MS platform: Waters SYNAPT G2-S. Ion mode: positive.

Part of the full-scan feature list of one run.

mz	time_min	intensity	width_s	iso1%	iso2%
156.077	0.63	1.4e4	20	-	-
201.934	0.71	2.0e4	13	-	-
118.087	0.77	6.2e5	17	5	-
365.105	0.77	4.8e5	17	-	-
381.078	0.77	3.8e5	12	-	-
203.053	0.77	2.4e5	20	-	-
156.042	0.77	2.3e4	25	-	-
140.068	0.77	2.2e4	20	-	-
185.960	0.77	5.9e3	12	-	-
191.039	0.77	3.7e3	24	-	-
144.102	0.85	1.9e4	22	9	-
186.106	0.85	1.8e4	13	-	-
230.096	0.85	1.4e4	13	-	-
127.033	0.85	4.1e3	13	-	-
137.046	0.91	4.6e5	15	5	-
159.028	0.91	4.0e4	12	7	-
158.118	0.91	3.3e4	25	10	-
330.072	0.91	1.9e4	12	-	-
248.149	0.91	1.9e4	24	-	-
119.035	0.91	1.3e4	15	-	-
229.154	0.91	5.1e3	25	-	-
613.157	0.91	4.4e3	20	30	-
134.080	0.91	4.4e3	17	-	-
166.086	0.91	4.2e3	17	-	-
309.044	0.91	3.1e3	12	-	-
374.036	0.91	3.0e3	12	-	-
175.002	0.91	2.5e3	12	-	-
169.985	0.91	2.5e3	20	-	-
276.180	0.91	2.3e3	12	-	-
132.102	0.91	2.1e3	29	-	-
136.040	0.91	1.9e3	15	-	-
308.090	0.99	2.8e4	20	13	6
179.048	0.99	1.3e4	20	-	-
233.059	0.99	4.9e3	15	12	-
133.032	0.99	3.0e3	15	-	-
162.022	0.99	2.5e3	20	-	-
131.930	0.99	2.2e3	15	-	-
189.007	0.99	1.9e3	17	-	-
153.041	1.05	1.0e5	20	6	1
136.014	1.05	2.1e4	20	8	-
